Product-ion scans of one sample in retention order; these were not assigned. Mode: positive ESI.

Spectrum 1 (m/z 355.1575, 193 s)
267.113:100 268.285:9 269.169:32 285.084:53 286.050:12 339.176:13

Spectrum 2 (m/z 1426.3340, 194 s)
281.088:17 325.112:13 341.113:25 355.144:87 356.102:20 429.099:100 430.101:33 431.206:14 503.123:44 504.063:16

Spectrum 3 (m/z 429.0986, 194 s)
341.094:100 342.107:27 343.168:9 358.820:43 359.849:9

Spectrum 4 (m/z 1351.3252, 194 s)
281.183:30 325.122:12 341.017:25 355.120:99 356.119:24 429.115:100 430.174:25 503.087:43 503.980:12 576.835:8

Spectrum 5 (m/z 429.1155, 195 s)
341.207:100 342.247:19 358.724:35 359.832:9

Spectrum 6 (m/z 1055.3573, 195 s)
267.123:11 281.066:39 298.894:12 341.047:12 355.080:100 356.146:26 429.142:45 430.137:15 503.037:29 504.129:12

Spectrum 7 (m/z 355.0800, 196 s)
267.086:100 268.011:18 269.060:13 270.171:4 285.114:57 286.094:11 339.172:11

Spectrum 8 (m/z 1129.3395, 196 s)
267.148:10 281.099:26 341.156:20 355.122:88 356.246:22 429.171:100 430.178:27 431.215:12 503.172:22 504.187:9

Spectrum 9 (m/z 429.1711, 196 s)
341.102:100 342.136:24 343.167:7 358.772:42 359.918:10

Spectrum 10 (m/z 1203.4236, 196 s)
281.122:38 298.923:9 341.057:23 355.086:70 356.094:19 429.204:100 430.216:27 431.260:12 503.176:43 504.133:15

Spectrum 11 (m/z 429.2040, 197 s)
341.049:100 342.107:18 343.107:4 358.788:45 359.907:10

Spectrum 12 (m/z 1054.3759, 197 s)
267.074:10 281.105:36 298.955:11 341.070:13 355.182:100 356.234:19 429.202:49 430.178:12 503.129:32 504.141:9

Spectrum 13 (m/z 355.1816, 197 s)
267.056:100 268.110:19 269.191:8 285.093:74 286.036:10 339.117:7 339.940:4

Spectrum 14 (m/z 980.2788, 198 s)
281.155:65 282.191:11 298.851:22 341.091:29 355.136:51 356.222:12 429.169:100 430.185:29 503.175:68 504.207:17

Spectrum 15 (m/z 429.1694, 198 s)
341.120:100 342.125:20 358.258:7 358.893:34 359.825:8

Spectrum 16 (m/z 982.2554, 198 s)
281.129:72 282.136:16 298.868:21 341.036:25 355.125:50 429.098:100 430.165:34 431.160:18 503.080:63 504.102:30

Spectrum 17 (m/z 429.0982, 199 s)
341.101:100 342.023:30 343.016:8 358.834:42 359.962:9

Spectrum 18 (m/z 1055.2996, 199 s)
267.098:11 281.137:38 298.904:12 341.095:13 355.130:100 356.153:27 429.193:51 430.199:17 503.185:33 504.264:14

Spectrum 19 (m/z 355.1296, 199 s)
267.130:100 268.107:9 269.005:12 285.139:56 286.090:10 287.036:6 339.206:11

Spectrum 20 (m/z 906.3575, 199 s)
281.063:12 341.071:20 355.129:56 356.182:14 358.906:7 429.098:100 430.145:26 604.635:8 605.646:7 888.859:6

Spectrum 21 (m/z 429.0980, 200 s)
341.164:100 342.138:18 358.882:42 360.036:6

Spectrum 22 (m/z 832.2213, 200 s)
267.085:8 281.112:21 282.165:4 298.939:7 341.182:5 355.154:100 356.164:26 429.143:11 503.138:11

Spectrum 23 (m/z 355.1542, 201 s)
267.146:100 268.180:16 269.066:6 285.049:54 286.108:19 339.001:8

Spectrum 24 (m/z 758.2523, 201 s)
281.111:100 282.118:18 298.916:31 341.067:15 355.157:14 415.152:7 429.205:50 430.172:13 503.149:58 504.117:23

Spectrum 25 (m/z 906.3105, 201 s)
281.140:10 341.073:19 342.199:5 355.178:56 356.231:13 358.777:7 429.182:100 430.130:28 604.627:7 889.691:7

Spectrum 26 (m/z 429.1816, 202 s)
341.130:100 342.190:18 358.307:6 358.946:34 360.041:8

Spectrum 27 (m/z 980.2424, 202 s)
281.086:62 282.192:12 298.850:21 341.088:24 355.160:48 356.180:11 429.171:100 430.179:27 503.177:62 504.186:19

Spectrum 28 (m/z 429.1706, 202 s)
341.042:100 342.135:19 358.796:36 359.862:10

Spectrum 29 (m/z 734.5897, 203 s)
187.136:13 227.147:11 345.372:5 373.296:7 499.367:6 531.531:8 567.475:7 635.555:7 717.573:100 718.724:14

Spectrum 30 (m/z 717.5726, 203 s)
187.140:98 227.186:42 475.668:33 499.418:35 525.444:47 531.703:100 567.444:36 581.577:38 635.406:71 699.736:66

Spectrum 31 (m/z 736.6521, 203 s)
187.151:20 227.132:13 345.385:8 373.342:14 431.478:8 531.589:8 567.543:9 717.734:100 718.718:56 719.639:51

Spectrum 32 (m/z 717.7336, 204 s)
187.218:100 227.214:55 363.149:27 499.395:25 531.671:82 532.647:42 635.728:35 661.701:31 699.689:52 700.549:31

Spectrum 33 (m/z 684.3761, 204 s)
341.061:16 355.115:18 356.178:5 358.947:5 383.436:5 411.449:4 429.158:100 430.184:33 467.528:6

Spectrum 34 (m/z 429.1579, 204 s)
341.062:100 342.099:25 358.787:40 359.808:9

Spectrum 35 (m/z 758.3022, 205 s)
281.126:100 282.169:19 298.894:36 299.995:7 341.108:15 355.216:16 429.166:46 430.169:18 503.228:64 504.184:21

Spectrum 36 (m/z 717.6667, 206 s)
187.150:77 227.170:48 531.666:100 539.455:30 567.402:25 593.556:25 607.755:24 635.584:52 661.707:24 699.731:66

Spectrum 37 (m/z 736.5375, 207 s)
187.140:15 227.169:14 373.201:11 431.383:7 499.542:7 531.532:10 635.659:7 717.649:100 718.673:52 719.621:31

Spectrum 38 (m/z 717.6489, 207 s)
187.127:100 227.211:85 525.486:27 531.594:74 567.585:45 593.396:39 607.692:29 621.576:27 635.671:78 699.668:58

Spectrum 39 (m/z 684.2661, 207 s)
341.163:18 342.179:5 355.215:22 356.240:5 358.784:8 429.178:100 430.212:33 467.492:6 665.559:7 667.569:8

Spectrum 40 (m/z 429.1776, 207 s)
341.098:100 342.168:24 358.751:40 359.916:10

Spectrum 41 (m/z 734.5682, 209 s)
187.107:14 217.240:6 227.190:10 343.401:13 373.182:9 531.692:10 567.572:8 635.526:6 717.599:100 718.633:16

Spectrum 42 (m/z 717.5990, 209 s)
187.147:100 227.191:67 499.430:29 525.565:34 531.666:94 567.542:35 593.410:31 635.622:31 661.711:36 699.790:54

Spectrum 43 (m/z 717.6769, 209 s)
187.190:89 225.256:36 227.236:77 317.227:100 359.306:67 531.666:50 607.622:34 635.629:51 699.630:48 715.753:56

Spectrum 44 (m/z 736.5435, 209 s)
227.128:11 373.175:8 431.309:7 499.417:5 531.650:8 567.401:9 635.569:6 717.614:100 718.610:52 719.627:27

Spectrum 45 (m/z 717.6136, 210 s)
187.144:100 227.183:63 323.320:44 499.603:47 531.659:91 532.612:63 539.369:36 543.648:58 635.569:40 699.780:74

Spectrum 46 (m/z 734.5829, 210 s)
187.150:13 227.207:11 343.406:11 373.230:5 499.503:5 531.636:10 567.543:7 635.536:6 717.594:100 718.581:18

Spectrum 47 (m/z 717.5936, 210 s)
187.192:98 203.137:39 323.365:37 525.514:53 531.615:100 567.533:44 593.530:51 621.575:39 635.697:48 699.701:56

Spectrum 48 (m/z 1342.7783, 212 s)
495.383:7 551.523:9 607.464:15 663.526:95 675.871:4 676.770:7 677.738:5 680.345:17 1325.658:100

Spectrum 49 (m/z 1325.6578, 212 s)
439.359:4 495.388:25 551.541:23 607.499:34 663.516:100

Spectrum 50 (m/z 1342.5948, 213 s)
495.482:7 551.541:7 607.469:16 663.511:98 676.816:6 677.773:6 680.298:17 1325.604:100

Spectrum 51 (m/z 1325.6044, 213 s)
439.431:5 495.427:27 551.501:25 607.541:35 663.499:100

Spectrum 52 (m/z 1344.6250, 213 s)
495.419:7 551.388:9 607.463:15 608.509:4 663.611:100 664.576:25 680.259:23 681.281:7 1325.551:82 1326.682:56

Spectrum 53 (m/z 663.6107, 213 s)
551.320:18 607.441:100 608.481:20

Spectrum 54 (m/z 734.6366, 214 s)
187.193:14 227.255:11 431.414:5 531.617:10 567.463:8 635.571:6 699.667:5 715.696:6 717.612:100 718.568:16

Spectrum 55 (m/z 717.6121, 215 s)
187.209:100 227.236:62 435.505:25 525.455:35 531.659:92 567.543:32 593.563:25 635.557:50 699.708:84 715.687:31

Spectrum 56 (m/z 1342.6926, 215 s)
495.320:7 551.466:8 607.442:16 663.562:94 680.208:19 1325.677:100

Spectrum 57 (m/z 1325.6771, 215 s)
495.304:25 551.419:23 607.514:29 663.544:100

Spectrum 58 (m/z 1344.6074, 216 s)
495.428:6 551.492:9 607.383:17 663.513:100 664.606:26 679.895:5 680.509:20 1325.040:6 1325.685:77 1326.625:48

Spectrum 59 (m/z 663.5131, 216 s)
551.454:18 552.510:4 607.433:100 608.442:23

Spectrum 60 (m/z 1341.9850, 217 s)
675.828:66 676.746:100 677.785:43 685.588:21 686.629:28 687.590:8 1339.198:4 1340.245:7

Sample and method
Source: Halalkaliarchaeum desulfuricum
MS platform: LTQ XL
Study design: Intact polar lipids of halo(alkali)philic archaea from hypersaline lakes were profiled, one run per strain. The design is a survey of lipid composition across species, with no experimental treatment.
Preparation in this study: Freeze-dried biomass extracted by modified Bligh-Dyer, redissolved in hexane:isopropanol:water, analysed by normal-phase HPLC-ion trap MS (LTQ XL).
Setting: hypersaline lake isolate
Material: archaeal biomass lipid extract
Data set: Lipidome of archaea From Hypersaline Lakes2
